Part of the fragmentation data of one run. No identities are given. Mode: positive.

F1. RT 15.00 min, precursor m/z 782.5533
strong (>30%): 313.1968 380.7484 438.2878 505.3289 583.4063 699.4943 739.4962 739.9935 779.5305 780.5116

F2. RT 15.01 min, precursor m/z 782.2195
strong (>30%): 389.2473 409.2720 496.3217 583.3973 725.4963 778.8506 779.1943 779.5264 780.2465 780.5026

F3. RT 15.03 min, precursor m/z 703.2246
strong (>30%): 419.2668 703.2267
medium (5-30%): 389.2547 428.1324 553.3546 682.1234 699.9822 700.4667 701.1360 701.4781

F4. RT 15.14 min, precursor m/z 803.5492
strong (>30%): 783.5319 784.2100 803.5528
medium (5-30%): 213.7942 247.8288 336.8030 599.9069 801.0425 801.5104 801.7687

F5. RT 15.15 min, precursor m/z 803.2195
strong (>30%): 784.2125 803.2241
medium (5-30%): 583.3917 736.4735 745.1757 745.4968 757.7646 762.0100 783.5408 783.8692

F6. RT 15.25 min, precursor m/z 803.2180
strong (>30%): 803.2153
medium (5-30%): 447.2757 496.3308 526.3555 745.8561 783.5395 783.8507 783.9114 787.0098 800.7455

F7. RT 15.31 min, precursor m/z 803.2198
strong (>30%): 803.2180
medium (5-30%): 273.1815 361.6964 467.3211 525.3295 720.2856 738.5010 745.1705 783.8454 800.3734

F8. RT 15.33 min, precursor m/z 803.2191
strong (>30%): 803.2180
medium (5-30%): 157.1238 389.2523 525.8448 679.4783 718.8973 762.4948 765.2395
weak (<5%): 537.1362 765.0231

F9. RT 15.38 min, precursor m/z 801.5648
strong (>30%): 160.9665 380.2500 438.2880 467.8110 584.3737 641.4668 762.7535 793.6481 798.5587 799.5120

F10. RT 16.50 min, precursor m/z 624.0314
strong (>30%): 622.0287
medium (5-30%): 540.0051
weak (<5%): 477.9871 558.0137

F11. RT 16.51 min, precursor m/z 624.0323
strong (>30%): 622.0278
medium (5-30%): 477.9859 540.0054

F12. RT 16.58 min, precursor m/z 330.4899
strong (>30%): 172.8623 190.8727 200.8643 202.8726 208.8825 226.8903 246.8590 282.8819
medium (5-30%): 218.8665 236.8764

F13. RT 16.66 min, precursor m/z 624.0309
strong (>30%): 622.0283
medium (5-30%): 540.0054
weak (<5%): 477.9867

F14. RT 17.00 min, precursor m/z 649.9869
strong (>30%): 622.0233
medium (5-30%): 333.8788 356.1972 378.9701 452.7709 463.9297 503.7671 517.1619 601.2604 623.0264

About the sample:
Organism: Homo sapiens
MS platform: maXis
Sample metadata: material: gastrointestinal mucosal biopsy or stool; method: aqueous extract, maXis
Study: Human dataset
Keywords: Human, Gastrointestinal tract
